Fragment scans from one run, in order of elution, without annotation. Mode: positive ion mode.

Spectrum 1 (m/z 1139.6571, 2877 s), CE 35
msms = {
    879.5087: 1,
    914.5004: 1,
    1010.5715: 4,
    1053.5017: 3,
    1081.5315: 100,
    1082.5356: 3,
    1111.5262: 3,
    1121.5820: 39,
    1122.6124: 1
}

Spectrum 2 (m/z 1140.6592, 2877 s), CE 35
msms = {
    879.4591: 1,
    914.5342: 1,
    915.4667: 1,
    1010.5702: 4,
    1011.5879: 4,
    1053.6526: 3,
    1054.6082: 2,
    1081.6498: 100,
    1082.6060: 95,
    1083.5010: 2,
    1111.6240: 3,
    1112.6438: 3,
    1121.6143: 33,
    1122.5891: 41
}

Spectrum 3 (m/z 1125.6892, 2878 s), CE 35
msms = {
    864.3397: 3,
    865.5920: 2,
    900.6462: 1,
    995.5084: 5,
    996.5522: 7,
    1038.7122: 2,
    1039.6371: 3,
    1066.5559: 66,
    1067.5892: 100,
    1068.6470: 3,
    1096.7013: 3,
    1097.6313: 4,
    1106.5507: 12,
    1107.5835: 29
}

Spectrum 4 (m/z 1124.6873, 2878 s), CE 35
msms = {
    864.5355: 2,
    899.4546: 1,
    949.6337: 1,
    994.5776: 3,
    995.6790: 8,
    1037.9573: 2,
    1038.6217: 3,
    1065.7480: 31,
    1066.6547: 100,
    1067.6682: 3,
    1096.5872: 4,
    1105.8149: 7,
    1106.6320: 26,
    1107.7582: 1
}

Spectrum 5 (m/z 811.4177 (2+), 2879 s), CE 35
msms = {
    666.1678: 11,
    679.8124: 8,
    680.5544: 42,
    722.9011: 10,
    736.2800: 12,
    737.0417: 100,
    788.5128: 19,
    793.4516: 7,
    794.1238: 8,
    1066.4137: 5,
    1164.4918: 9,
    1165.5048: 17,
    1166.5669: 5,
    1222.5356: 5
}

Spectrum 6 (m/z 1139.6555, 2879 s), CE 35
msms = {
    914.6213: 1,
    1010.7239: 4,
    1053.5298: 3,
    1081.5078: 100,
    1082.4485: 3,
    1111.5950: 3,
    1121.6073: 39,
    1122.6816: 1
}

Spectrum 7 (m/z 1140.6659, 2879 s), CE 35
msms = {
    914.5405: 2,
    915.6393: 1,
    1010.5430: 3,
    1011.5635: 5,
    1053.5834: 3,
    1054.5804: 3,
    1081.6152: 84,
    1082.5898: 100,
    1083.5420: 2,
    1111.4812: 2,
    1112.6664: 3,
    1121.5500: 29,
    1122.5643: 42
}

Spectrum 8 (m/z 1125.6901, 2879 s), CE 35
msms = {
    864.6123: 2,
    865.4807: 2,
    899.5696: 2,
    995.6215: 7,
    996.6454: 7,
    1038.6161: 3,
    1039.6560: 4,
    1066.5844: 94,
    1067.6132: 100,
    1068.6869: 2,
    1096.5730: 4,
    1097.6331: 3,
    1106.6187: 21,
    1107.6398: 27
}

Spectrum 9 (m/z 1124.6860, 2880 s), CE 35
msms = {
    864.5215: 2,
    899.5570: 1,
    994.7622: 3,
    995.6102: 6,
    1038.4318: 6,
    1062.8181: 1,
    1065.8390: 24,
    1066.6448: 100,
    1067.7448: 3,
    1096.0405: 1,
    1096.7327: 4,
    1106.0107: 7,
    1106.6760: 25
}

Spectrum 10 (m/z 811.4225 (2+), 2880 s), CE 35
msms = {
    666.2034: 13,
    680.2718: 49,
    680.9757: 18,
    722.8115: 12,
    736.7615: 100,
    737.4744: 34,
    788.5429: 21,
    793.2946: 7,
    794.1693: 8,
    1066.5389: 6,
    1164.6252: 10,
    1165.5438: 15,
    1166.4410: 6,
    1222.4797: 7
}

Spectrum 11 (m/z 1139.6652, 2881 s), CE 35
msms = {
    879.4076: 1,
    1010.6172: 4,
    1053.5471: 2,
    1081.5198: 100,
    1082.5374: 4,
    1111.5676: 3,
    1121.5894: 38,
    1122.6968: 2
}

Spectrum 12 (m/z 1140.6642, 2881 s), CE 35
msms = {
    915.4333: 2,
    1010.5444: 3,
    1011.5986: 4,
    1053.5809: 2,
    1054.5328: 3,
    1078.6672: 1,
    1081.5581: 63,
    1082.5383: 100,
    1083.5950: 2,
    1111.5204: 2,
    1112.6221: 3,
    1121.6045: 24,
    1122.5905: 38,
    1123.5671: 1
}

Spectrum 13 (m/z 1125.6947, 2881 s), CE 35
msms = {
    865.5042: 2,
    995.6992: 3,
    996.5896: 7,
    1038.5605: 2,
    1039.6831: 4,
    1063.5142: 3,
    1065.8744: 5,
    1066.7491: 38,
    1067.6279: 100,
    1068.5525: 3,
    1096.6809: 2,
    1097.6960: 4,
    1106.5011: 6,
    1107.5723: 29
}

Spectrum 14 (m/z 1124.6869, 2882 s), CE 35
msms = {
    864.4589: 2,
    949.5225: 1,
    994.8328: 1,
    995.5775: 8,
    1038.5793: 3,
    1062.7495: 2,
    1065.9353: 17,
    1066.6136: 100,
    1067.5964: 3,
    1096.5850: 4,
    1106.0000: 2,
    1106.6001: 25
}

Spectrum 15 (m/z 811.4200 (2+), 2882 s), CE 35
msms = {
    666.5330: 12,
    680.3821: 60,
    722.9822: 17,
    728.0446: 5,
    736.7573: 100,
    737.5952: 31,
    788.5307: 23,
    794.0646: 11,
    1065.4304: 5,
    1066.4869: 8,
    1164.7019: 12,
    1165.5245: 15,
    1166.4812: 5,
    1222.5254: 7
}

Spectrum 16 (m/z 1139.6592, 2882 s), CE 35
msms = {
    914.5931: 1,
    1010.4456: 4,
    1053.7441: 2,
    1081.5590: 100,
    1082.5140: 3,
    1111.5011: 2,
    1121.5399: 38,
    1122.5588: 1
}

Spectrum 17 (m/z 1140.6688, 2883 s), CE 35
msms = {
    915.4302: 1,
    1010.4543: 2,
    1011.4836: 4,
    1053.4734: 1,
    1054.5853: 2,
    1081.5604: 45,
    1082.5750: 100,
    1083.5754: 2,
    1111.7666: 1,
    1112.6306: 3,
    1121.7722: 23,
    1122.5963: 35
}

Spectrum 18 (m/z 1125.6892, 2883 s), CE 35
msms = {
    864.4086: 2,
    994.8541: 2,
    995.6667: 6,
    996.6146: 4,
    1038.4221: 3,
    1039.5944: 4,
    1062.8257: 2,
    1066.6094: 100,
    1067.5901: 83,
    1068.5923: 2,
    1096.6260: 3,
    1097.5807: 3,
    1106.5897: 23,
    1107.5867: 22
}

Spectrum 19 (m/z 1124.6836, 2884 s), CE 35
msms = {
    864.4418: 2,
    899.6299: 2,
    949.6648: 1,
    994.6938: 2,
    995.6064: 7,
    1038.0593: 2,
    1038.7117: 4,
    1062.7410: 2,
    1065.7449: 23,
    1066.5859: 100,
    1067.5371: 3,
    1096.6570: 3,
    1106.0300: 8,
    1106.6663: 24
}

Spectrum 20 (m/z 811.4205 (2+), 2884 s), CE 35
msms = {
    666.1502: 9,
    666.9443: 4,
    680.3621: 52,
    681.6450: 4,
    722.7554: 9,
    723.4655: 5,
    736.9268: 100,
    788.5303: 21,
    793.6417: 9,
    794.4557: 4,
    1066.4771: 6,
    1164.5696: 7,
    1165.5066: 16,
    1166.5116: 6
}

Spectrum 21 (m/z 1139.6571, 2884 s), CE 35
msms = {
    914.6179: 1,
    1010.5359: 4,
    1053.5541: 4,
    1081.5005: 100,
    1082.6259: 4,
    1111.5349: 3,
    1121.5774: 40,
    1122.6602: 2
}

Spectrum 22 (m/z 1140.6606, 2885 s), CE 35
msms = {
    914.5583: 1,
    915.6040: 1,
    1010.5649: 2,
    1011.5477: 3,
    1053.6108: 2,
    1054.6722: 3,
    1078.6493: 1,
    1081.6022: 75,
    1082.6042: 100,
    1083.5426: 2,
    1111.6895: 2,
    1112.7756: 2,
    1121.6121: 26,
    1122.5897: 41
}

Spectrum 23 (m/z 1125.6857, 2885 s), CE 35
msms = {
    865.3821: 1,
    995.5781: 2,
    996.5465: 6,
    1038.6565: 1,
    1039.6362: 4,
    1063.6991: 2,
    1066.5223: 37,
    1067.5872: 100,
    1068.5679: 2,
    1096.5720: 1,
    1097.6571: 4,
    1106.0160: 2,
    1106.7968: 7,
    1107.7179: 25
}

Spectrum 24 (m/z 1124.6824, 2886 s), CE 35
msms = {
    864.5416: 2,
    899.4646: 2,
    949.6401: 1,
    994.5070: 2,
    995.5817: 8,
    1038.6696: 4,
    1062.7310: 1,
    1065.6282: 28,
    1066.6360: 100,
    1067.5605: 3,
    1095.5913: 1,
    1096.5972: 3,
    1105.7209: 7,
    1106.6586: 23
}

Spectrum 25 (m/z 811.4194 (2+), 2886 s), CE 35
msms = {
    666.2188: 11,
    680.2652: 56,
    681.0131: 17,
    722.7524: 11,
    723.5139: 7,
    728.1425: 7,
    736.7485: 100,
    737.5226: 40,
    788.4922: 23,
    793.3613: 7,
    794.1329: 11,
    1164.5168: 10,
    1165.5940: 19,
    1222.4822: 8
}

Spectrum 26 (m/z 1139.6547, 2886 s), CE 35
msms = {
    879.3289: 1,
    914.4460: 1,
    1010.6211: 5,
    1053.5635: 2,
    1081.5654: 100,
    1082.5647: 2,
    1111.6000: 3,
    1121.5674: 36
}

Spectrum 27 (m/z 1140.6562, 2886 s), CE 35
msms = {
    914.4727: 2,
    915.5804: 1,
    1010.4548: 3,
    1011.5723: 4,
    1053.5308: 3,
    1054.5410: 3,
    1078.7367: 1,
    1081.5822: 98,
    1082.5723: 100,
    1083.5371: 1,
    1111.5168: 3,
    1112.5483: 2,
    1121.5708: 35,
    1122.5728: 37
}

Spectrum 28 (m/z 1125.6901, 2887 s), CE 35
msms = {
    864.4669: 2,
    865.4652: 2,
    995.5568: 7,
    996.6799: 5,
    1038.7109: 4,
    1039.6704: 3,
    1063.6277: 2,
    1065.8569: 12,
    1066.6053: 100,
    1067.5751: 85,
    1096.6545: 5,
    1097.7092: 3,
    1106.6282: 27,
    1107.5759: 21
}

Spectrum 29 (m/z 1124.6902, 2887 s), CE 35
msms = {
    864.5944: 2,
    899.6266: 1,
    949.5864: 1,
    994.5536: 3,
    995.5715: 7,
    1037.7787: 2,
    1038.6521: 4,
    1062.6318: 2,
    1065.7853: 34,
    1066.6418: 100,
    1067.6577: 4,
    1096.7223: 4,
    1105.7854: 7,
    1106.6514: 26
}

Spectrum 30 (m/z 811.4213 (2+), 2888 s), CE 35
msms = {
    666.2425: 14,
    680.1943: 42,
    680.9691: 15,
    722.8642: 13,
    728.0710: 5,
    736.3552: 12,
    736.9952: 100,
    788.4858: 20,
    793.6042: 8,
    1066.5348: 7,
    1164.4852: 6,
    1165.4763: 17,
    1166.5815: 7,
    1222.4935: 7
}

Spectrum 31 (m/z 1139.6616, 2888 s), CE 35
msms = {
    914.4935: 1,
    1010.4509: 4,
    1053.5502: 3,
    1081.5758: 100,
    1082.5404: 3,
    1111.5317: 3,
    1121.5603: 39,
    1122.4966: 2
}

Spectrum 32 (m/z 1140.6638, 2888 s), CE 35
msms = {
    915.4381: 1,
    1011.5205: 4,
    1054.6595: 3,
    1081.6831: 19,
    1082.5979: 100,
    1083.5308: 2,
    1112.5615: 3,
    1121.7769: 6,
    1122.5730: 38
}

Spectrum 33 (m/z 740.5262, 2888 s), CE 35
msms = {
    599.4121: 100
}

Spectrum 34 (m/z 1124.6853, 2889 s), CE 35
msms = {
    863.4576: 1,
    864.5054: 2,
    899.6357: 2,
    949.6083: 2,
    994.5735: 2,
    995.6675: 7,
    1038.5159: 4,
    1062.5417: 2,
    1065.7920: 38,
    1066.6370: 100,
    1067.6881: 4,
    1096.7051: 4,
    1105.6617: 6,
    1106.6362: 29
}

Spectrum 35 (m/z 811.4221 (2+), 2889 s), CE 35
msms = {
    666.2425: 14,
    679.9933: 21,
    680.7718: 40,
    723.0211: 15,
    728.0762: 5,
    736.7859: 100,
    737.4948: 38,
    788.5392: 24,
    794.1161: 7,
    1066.4211: 10,
    1164.4451: 11,
    1165.5198: 20,
    1166.5742: 5,
    1222.5905: 6
}

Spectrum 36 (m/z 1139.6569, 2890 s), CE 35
msms = {
    914.6144: 1,
    1010.5856: 5,
    1053.6140: 4,
    1081.5574: 100,
    1082.6628: 2,
    1111.5925: 3,
    1121.5719: 40,
    1122.5563: 2
}

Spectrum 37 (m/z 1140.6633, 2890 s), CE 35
msms = {
    1010.5170: 4,
    1011.6965: 4,
    1053.4469: 2,
    1054.6185: 2,
    1081.6224: 67,
    1082.5939: 100,
    1083.4679: 2,
    1111.6042: 2,
    1112.6252: 3,
    1121.6262: 25,
    1122.6289: 36
}

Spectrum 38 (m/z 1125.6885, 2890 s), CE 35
msms = {
    864.4468: 2,
    865.5156: 2,
    995.5613: 6,
    996.5511: 7,
    1038.6720: 4,
    1039.6125: 3,
    1063.6392: 3,
    1066.5410: 90,
    1067.6078: 100,
    1068.5615: 2,
    1096.5374: 2,
    1097.7042: 5,
    1106.6271: 17,
    1107.6281: 26
}

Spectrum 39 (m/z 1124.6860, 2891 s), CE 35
msms = {
    864.6279: 2,
    899.5311: 1,
    949.7294: 1,
    994.4878: 1,
    995.5009: 7,
    1038.6444: 3,
    1062.6865: 2,
    1065.7366: 16,
    1066.6033: 100,
    1067.6893: 4,
    1096.6244: 5,
    1106.5237: 28
}

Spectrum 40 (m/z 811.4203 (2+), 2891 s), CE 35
msms = {
    666.2026: 12,
    679.8043: 9,
    680.5336: 51,
    723.0141: 15,
    728.0647: 5,
    736.8156: 100,
    737.5502: 23,
    788.4736: 19,
    794.0353: 7,
    1066.4585: 6,
    1164.6062: 7,
    1165.5590: 16,
    1166.4982: 5,
    1222.5149: 8
}

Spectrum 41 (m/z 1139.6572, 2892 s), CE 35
msms = {
    914.4917: 1,
    1010.6833: 4,
    1053.4832: 3,
    1081.5825: 100,
    1082.6797: 3,
    1111.5166: 3,
    1121.5455: 37,
    1122.5083: 1
}

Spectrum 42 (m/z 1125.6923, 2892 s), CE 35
msms = {
    864.5123: 2,
    865.4889: 2,
    995.6167: 5,
    996.6254: 6,
    1038.7583: 2,
    1039.7329: 3,
    1063.7192: 2,
    1066.5898: 57,
    1067.6306: 100,
    1068.5696: 2,
    1096.7135: 2,
    1097.7600: 4,
    1106.6621: 12,
    1107.6113: 27
}

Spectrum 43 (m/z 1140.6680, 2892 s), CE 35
msms = {
    915.6697: 2,
    1010.4302: 1,
    1011.5654: 4,
    1054.6635: 3,
    1081.7205: 23,
    1082.6069: 100,
    1083.5016: 3,
    1112.6399: 4,
    1121.7108: 8,
    1122.5859: 42
}

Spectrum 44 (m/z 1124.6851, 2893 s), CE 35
msms = {
    864.6068: 2,
    899.6552: 1,
    949.4464: 1,
    994.6029: 2,
    995.5721: 9,
    1038.0305: 1,
    1038.7446: 4,
    1062.7404: 2,
    1065.8577: 19,
    1066.6746: 100,
    1067.5925: 4,
    1096.6285: 4,
    1105.9266: 4,
    1106.6544: 26
}

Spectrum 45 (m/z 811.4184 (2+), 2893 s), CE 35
msms = {
    666.4825: 14,
    679.9468: 13,
    680.5476: 51,
    723.0099: 16,
    736.7805: 100,
    737.4754: 35,
    788.5734: 19,
    793.3017: 8,
    794.0157: 12,
    1066.5082: 9,
    1164.6506: 9,
    1165.5273: 19,
    1166.4728: 7,
    1222.5557: 9
}

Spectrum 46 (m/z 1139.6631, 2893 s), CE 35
msms = {
    879.4343: 1,
    914.5826: 1,
    1010.5007: 4,
    1053.5804: 3,
    1081.5403: 100,
    1082.6262: 3,
    1111.6826: 3,
    1121.5773: 38,
    1122.5103: 1
}

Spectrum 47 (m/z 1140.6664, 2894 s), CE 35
msms = {
    914.5405: 1,
    915.4788: 1,
    1010.7103: 4,
    1011.5643: 3,
    1053.5752: 2,
    1054.5984: 3,
    1081.5197: 72,
    1082.5558: 100,
    1083.5145: 3,
    1111.5243: 1,
    1112.5570: 2,
    1121.5637: 25,
    1122.5414: 42,
    1123.3752: 1
}

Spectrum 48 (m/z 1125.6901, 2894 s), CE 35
msms = {
    864.4421: 1,
    865.5435: 2,
    900.6116: 1,
    995.6111: 3,
    996.5308: 6,
    1039.0039: 2,
    1039.8298: 3,
    1066.5148: 37,
    1067.6243: 100,
    1068.5955: 2,
    1096.4873: 1,
    1097.6831: 4,
    1106.5916: 7,
    1107.6064: 25
}

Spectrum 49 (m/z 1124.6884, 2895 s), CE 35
msms = {
    864.4209: 2,
    899.4277: 2,
    994.7271: 4,
    995.6045: 6,
    1037.8090: 2,
    1038.6124: 4,
    1062.5990: 2,
    1065.7859: 31,
    1066.6288: 100,
    1067.5170: 5,
    1096.5985: 4,
    1105.7070: 6,
    1106.6040: 28,
    1107.7822: 1
}

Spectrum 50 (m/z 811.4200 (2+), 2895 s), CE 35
msms = {
    666.3578: 15,
    680.0027: 23,
    680.6178: 44,
    723.0275: 18,
    727.8664: 6,
    736.7370: 100,
    737.4931: 37,
    788.5653: 29,
    793.6447: 11,
    1066.4275: 10,
    1164.4492: 8,
    1165.4915: 21,
    1166.4603: 5,
    1222.5164: 8
}

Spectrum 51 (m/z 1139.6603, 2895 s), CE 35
msms = {
    879.4613: 1,
    914.5648: 1,
    1010.6133: 4,
    1053.5774: 3,
    1081.5825: 100,
    1082.5516: 2,
    1111.6309: 4,
    1121.5488: 38,
    1122.5945: 1
}

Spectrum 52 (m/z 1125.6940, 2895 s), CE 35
msms = {
    864.4976: 2,
    900.6218: 2,
    995.6499: 5,
    996.6792: 7,
    1038.7196: 3,
    1039.6548: 4,
    1065.8323: 8,
    1066.6227: 63,
    1067.6091: 100,
    1068.6758: 2,
    1096.6229: 2,
    1097.6500: 4,
    1106.5809: 16,
    1107.6355: 27
}

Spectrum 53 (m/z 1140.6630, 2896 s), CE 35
msms = {
    880.5631: 1,
    914.5339: 1,
    915.5216: 2,
    1010.5170: 2,
    1011.5769: 5,
    1053.3884: 1,
    1054.5991: 3,
    1081.5442: 56,
    1082.5695: 100,
    1083.4797: 3,
    1111.6854: 2,
    1112.5862: 2,
    1121.5857: 20,
    1122.5513: 41
}

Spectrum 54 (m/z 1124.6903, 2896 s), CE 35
msms = {
    863.4933: 1,
    864.4745: 2,
    899.6078: 1,
    949.6215: 1,
    994.4761: 1,
    995.5413: 9,
    1038.6498: 4,
    1062.7781: 2,
    1065.8163: 17,
    1066.5977: 100,
    1067.5754: 4,
    1096.6243: 4,
    1106.5905: 27,
    1107.5870: 2
}

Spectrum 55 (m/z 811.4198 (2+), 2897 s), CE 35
msms = {
    666.1461: 9,
    679.8019: 9,
    680.4714: 51,
    723.0479: 12,
    728.0297: 6,
    736.9393: 100,
    737.9704: 6,
    788.4946: 21,
    793.5640: 12,
    1066.5042: 6,
    1164.4766: 7,
    1165.5217: 16,
    1166.6133: 5,
    1222.5842: 6
}

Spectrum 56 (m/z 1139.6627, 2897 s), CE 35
msms = {
    914.4963: 1,
    1010.3851: 4,
    1053.5261: 3,
    1081.5181: 100,
    1082.6234: 4,
    1111.6150: 3,
    1121.5974: 36,
    1122.5782: 2
}

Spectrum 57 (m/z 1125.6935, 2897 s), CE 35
msms = {
    864.5536: 2,
    994.9789: 2,
    995.6592: 6,
    996.6188: 4,
    1038.7277: 3,
    1039.6619: 2,
    1062.6779: 1,
    1065.7627: 8,
    1066.6895: 100,
    1067.5911: 56,
    1096.5315: 3,
    1097.6265: 2,
    1106.6267: 24,
    1107.6163: 15
}

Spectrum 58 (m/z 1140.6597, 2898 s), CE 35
msms = {
    914.4927: 1,
    1010.6827: 3,
    1011.6676: 3,
    1053.6152: 2,
    1054.5427: 3,
    1081.5747: 57,
    1082.5723: 100,
    1083.5984: 3,
    1111.5681: 2,
    1112.5820: 4,
    1121.5262: 17,
    1122.5889: 40,
    1123.5918: 1
}

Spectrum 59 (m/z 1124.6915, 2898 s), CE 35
msms = {
    863.5176: 1,
    864.5383: 2,
    994.5276: 2,
    995.5732: 7,
    1038.0210: 2,
    1038.7025: 3,
    1062.7463: 2,
    1065.5762: 18,
    1066.5947: 100,
    1067.6614: 2,
    1095.9426: 2,
    1096.6740: 3,
    1106.0835: 10,
    1106.6913: 18
}

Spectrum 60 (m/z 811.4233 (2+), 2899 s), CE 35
msms = {
    666.2221: 13,
    666.9980: 4,
    680.1982: 41,
    680.9979: 13,
    722.7827: 11,
    728.0157: 4,
    736.9395: 100,
    788.4814: 17,
    793.6274: 7,
    1066.5217: 8,
    1164.4669: 5,
    1165.4620: 14,
    1166.4961: 4,
    1222.5459: 5
}

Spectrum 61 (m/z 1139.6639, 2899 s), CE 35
msms = {
    914.6096: 1,
    1010.5388: 4,
    1053.5408: 3,
    1081.5503: 100,
    1082.6195: 4,
    1111.6331: 4,
    1121.5873: 38,
    1122.5160: 1
}

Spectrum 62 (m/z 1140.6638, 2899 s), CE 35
msms = {
    879.4489: 1,
    914.5037: 2,
    915.5123: 1,
    1010.5381: 3,
    1011.6464: 3,
    1053.5986: 3,
    1054.5841: 3,
    1081.6187: 91,
    1082.5967: 100,
    1083.4633: 2,
    1111.6084: 3,
    1112.6187: 3,
    1121.5957: 34,
    1122.5712: 40
}

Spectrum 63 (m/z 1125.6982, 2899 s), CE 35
msms = {
    864.4028: 1,
    865.4780: 2,
    900.5020: 2,
    995.5347: 2,
    996.5822: 7,
    1039.6473: 4,
    1063.5826: 2,
    1065.7646: 1,
    1066.5869: 18,
    1067.5833: 100,
    1068.5947: 3,
    1097.7140: 3,
    1106.8306: 3,
    1107.6050: 25
}

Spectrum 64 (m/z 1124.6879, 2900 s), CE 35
msms = {
    863.4446: 1,
    864.5476: 2,
    899.4938: 2,
    949.5549: 1,
    994.5447: 2,
    995.5840: 7,
    1038.6307: 4,
    1062.7341: 2,
    1065.7870: 31,
    1066.6525: 100,
    1067.5994: 4,
    1096.6438: 4,
    1105.7571: 7,
    1106.6580: 27
}

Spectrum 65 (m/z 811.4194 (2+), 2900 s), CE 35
msms = {
    666.5722: 16,
    679.9476: 15,
    680.6824: 47,
    722.7416: 15,
    728.1782: 7,
    736.7532: 100,
    737.4601: 33,
    788.4982: 23,
    793.2210: 6,
    793.8810: 6,
    1066.4775: 9,
    1164.4762: 9,
    1165.4833: 19,
    1222.5531: 8
}

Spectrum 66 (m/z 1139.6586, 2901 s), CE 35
msms = {
    914.5126: 1,
    1010.5059: 3,
    1053.6143: 2,
    1081.5470: 100,
    1082.4941: 2,
    1111.5172: 3,
    1121.5586: 38,
    1122.4939: 1
}

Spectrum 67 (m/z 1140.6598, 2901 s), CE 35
msms = {
    879.4204: 1,
    914.3949: 1,
    915.5918: 1,
    1010.5393: 4,
    1011.5627: 4,
    1053.6003: 3,
    1054.6033: 3,
    1081.5854: 74,
    1082.5905: 100,
    1083.5520: 2,
    1111.6750: 2,
    1112.6526: 3,
    1121.5693: 27,
    1122.5752: 40
}

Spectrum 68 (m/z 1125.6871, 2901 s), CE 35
msms = {
    864.5144: 2,
    899.5916: 2,
    994.9224: 2,
    995.6957: 6,
    996.6470: 4,
    1038.7498: 3,
    1039.6675: 2,
    1062.6031: 1,
    1066.5912: 100,
    1067.5934: 60,
    1096.6366: 3,
    1097.6843: 2,
    1106.6499: 23,
    1107.6215: 15
}

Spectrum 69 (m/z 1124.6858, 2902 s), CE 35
msms = {
    864.4878: 1,
    899.6178: 2,
    949.5769: 1,
    994.7744: 1,
    995.6155: 5,
    1038.6022: 4,
    1062.7656: 1,
    1066.5117: 100,
    1067.6858: 3,
    1096.5486: 4,
    1105.8783: 3,
    1106.5994: 22,
    1107.5381: 1
}

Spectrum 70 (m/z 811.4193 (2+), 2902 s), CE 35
msms = {
    666.2759: 15,
    680.2508: 47,
    681.0750: 20,
    722.7768: 18,
    736.7899: 100,
    737.5876: 32,
    788.2840: 10,
    789.0276: 9,
    793.5815: 11,
    802.0698: 6,
    1066.4751: 6,
    1164.4890: 8,
    1165.4761: 18,
    1222.5515: 10
}

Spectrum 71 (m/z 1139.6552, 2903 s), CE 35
msms = {
    914.4393: 2,
    1010.4434: 4,
    1053.5414: 3,
    1081.5491: 100,
    1082.5864: 3,
    1111.5288: 3,
    1121.5876: 40,
    1122.5435: 1
}

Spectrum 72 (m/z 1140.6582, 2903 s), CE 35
msms = {
    879.5985: 2,
    1010.5090: 3,
    1011.5500: 4,
    1053.6370: 2,
    1054.6234: 3,
    1081.5957: 64,
    1082.5730: 100,
    1083.6150: 2,
    1111.6262: 1,
    1112.5176: 3,
    1121.6509: 19,
    1122.5886: 42
}

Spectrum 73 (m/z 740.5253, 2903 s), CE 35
msms = {
    599.3882: 100
}

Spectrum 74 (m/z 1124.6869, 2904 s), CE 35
msms = {
    863.5092: 2,
    864.5118: 2,
    899.5150: 2,
    994.7390: 4,
    995.6211: 6,
    1038.5785: 4,
    1062.7207: 1,
    1065.7434: 34,
    1066.6350: 100,
    1067.6158: 5,
    1095.7786: 1,
    1096.6948: 3,
    1105.8256: 8,
    1106.6331: 26
}

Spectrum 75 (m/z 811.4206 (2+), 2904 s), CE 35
msms = {
    666.2127: 8,
    680.2632: 50,
    681.0692: 9,
    722.8910: 17,
    728.4139: 5,
    736.7838: 100,
    737.4959: 31,
    788.7974: 20,
    793.6323: 9,
    1065.4476: 5,
    1066.4297: 8,
    1164.5664: 8,
    1165.5125: 14,
    1222.5815: 6
}

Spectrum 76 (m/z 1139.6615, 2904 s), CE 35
msms = {
    914.4384: 1,
    1010.4583: 4,
    1053.5778: 2,
    1081.5184: 100,
    1082.7075: 3,
    1111.6675: 2,
    1121.5927: 40,
    1122.6068: 2
}

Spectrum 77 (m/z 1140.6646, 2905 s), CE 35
msms = {
    880.6193: 1,
    1010.5345: 1,
    1011.6323: 3,
    1054.5857: 3,
    1078.6211: 1,
    1080.9656: 2,
    1081.5774: 37,
    1082.5543: 100,
    1083.5513: 2,
    1111.6752: 1,
    1112.6414: 2,
    1121.7760: 15,
    1122.6512: 38
}

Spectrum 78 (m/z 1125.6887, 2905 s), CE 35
msms = {
    864.4669: 2,
    865.4352: 2,
    995.5422: 3,
    996.6061: 7,
    1038.6156: 2,
    1039.6410: 4,
    1063.6472: 2,
    1066.5966: 47,
    1067.6124: 100,
    1068.5457: 2,
    1096.6553: 2,
    1097.6035: 4,
    1106.5520: 8,
    1107.5686: 29
}

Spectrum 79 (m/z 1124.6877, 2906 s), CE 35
msms = {
    863.5111: 1,
    864.5415: 2,
    899.4081: 1,
    949.5015: 1,
    994.5588: 2,
    995.6514: 7,
    1038.6384: 4,
    1062.7506: 2,
    1065.8623: 22,
    1066.6370: 100,
    1067.6582: 3,
    1096.7192: 3,
    1105.7966: 4,
    1106.6058: 26
}

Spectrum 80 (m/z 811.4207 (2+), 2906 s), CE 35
msms = {
    666.1976: 10,
    680.2737: 42,
    681.0245: 9,
    722.8444: 11,
    723.5365: 4,
    728.0004: 4,
    736.9320: 100,
    737.9974: 4,
    788.4411: 18,
    793.6027: 7,
    1066.4297: 6,
    1164.6609: 8,
    1165.5735: 14,
    1222.5742: 6
}

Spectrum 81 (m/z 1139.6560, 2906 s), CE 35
msms = {
    914.4543: 2,
    1010.6056: 3,
    1053.4969: 3,
    1081.5238: 100,
    1082.6348: 2,
    1111.6001: 2,
    1121.5635: 37,
    1122.5388: 1
}

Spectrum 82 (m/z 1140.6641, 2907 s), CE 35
msms = {
    915.5647: 1,
    1010.4912: 3,
    1011.5586: 4,
    1053.6248: 2,
    1054.5668: 3,
    1081.5483: 70,
    1082.5618: 100,
    1083.4644: 1,
    1111.6677: 2,
    1112.5919: 3,
    1121.6409: 27,
    1122.5773: 41
}

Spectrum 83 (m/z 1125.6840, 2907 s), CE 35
msms = {
    864.4630: 2,
    899.5637: 2,
    995.4160: 7,
    996.6383: 6,
    1038.6268: 3,
    1039.6238: 5,
    1063.7101: 2,
    1065.9541: 12,
    1066.6481: 72,
    1067.5908: 100,
    1096.7188: 3,
    1097.6361: 4,
    1106.6050: 18,
    1107.6384: 27
}

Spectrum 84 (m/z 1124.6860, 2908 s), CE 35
msms = {
    864.5444: 2,
    899.4980: 1,
    949.5187: 1,
    994.5764: 2,
    995.6493: 6,
    1038.6230: 3,
    1062.7136: 1,
    1065.7292: 19,
    1066.5941: 100,
    1067.5759: 4,
    1096.1118: 1,
    1096.7192: 3,
    1105.9392: 3,
    1106.6642: 24
}

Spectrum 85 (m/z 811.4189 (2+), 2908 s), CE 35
msms = {
    666.3676: 19,
    679.7966: 13,
    680.5214: 64,
    723.0767: 13,
    736.7870: 100,
    737.5003: 38,
    788.4542: 25,
    793.7067: 11,
    1065.4515: 5,
    1066.4070: 8,
    1164.5901: 11,
    1165.5432: 23,
    1166.5499: 8,
    1222.5565: 7
}

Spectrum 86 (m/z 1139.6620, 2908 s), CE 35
msms = {
    914.5972: 1,
    1010.5703: 4,
    1053.5564: 3,
    1077.6564: 1,
    1081.5378: 100,
    1082.5344: 3,
    1111.5822: 2,
    1121.5962: 38,
    1122.4166: 1
}

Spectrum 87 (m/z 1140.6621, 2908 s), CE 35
msms = {
    879.4570: 1,
    914.5333: 1,
    1010.5020: 3,
    1011.6069: 3,
    1053.4794: 2,
    1054.5404: 3,
    1081.5554: 86,
    1082.5789: 100,
    1083.5394: 2,
    1111.5859: 2,
    1112.6345: 3,
    1121.6210: 31,
    1122.5944: 39
}

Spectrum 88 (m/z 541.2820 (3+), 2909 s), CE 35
msms = {
    482.0226: 2,
    491.3506: 13,
    497.8505: 4,
    509.6627: 8,
    510.4472: 1,
    524.7802: 1,
    525.7303: 6,
    529.1678: 1,
    582.7155: 1,
    626.3706: 1,
    680.0759: 4,
    736.5075: 100,
    737.4357: 3,
    808.3018: 1
}

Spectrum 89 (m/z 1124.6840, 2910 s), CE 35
msms = {
    864.5135: 2,
    882.4365: 1,
    899.5580: 1,
    949.6078: 1,
    994.6277: 3,
    995.5703: 6,
    1038.6138: 3,
    1062.7075: 2,
    1065.5815: 24,
    1066.5535: 100,
    1067.5193: 3,
    1096.6809: 3,
    1105.7236: 6,
    1106.6133: 24
}

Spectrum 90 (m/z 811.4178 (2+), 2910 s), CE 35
msms = {
    666.0968: 9,
    666.8497: 4,
    679.8231: 9,
    680.4818: 45,
    723.0632: 12,
    728.1320: 8,
    736.3285: 12,
    736.9796: 100,
    788.5017: 22,
    793.5943: 12,
    1066.4819: 6,
    1164.5383: 8,
    1165.5281: 21,
    1222.4979: 8
}

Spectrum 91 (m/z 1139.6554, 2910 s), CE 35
msms = {
    1010.4077: 4,
    1053.5083: 2,
    1081.5181: 100,
    1082.6421: 3,
    1111.5865: 3,
    1121.5587: 37,
    1122.5575: 2
}

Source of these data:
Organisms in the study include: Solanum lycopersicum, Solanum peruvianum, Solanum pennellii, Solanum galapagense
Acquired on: LTQ-FT (Thermo Fisher Scientific)
This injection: cultivar: LA0372; organism: Solanum peruvianum; tissue: fruit
Title: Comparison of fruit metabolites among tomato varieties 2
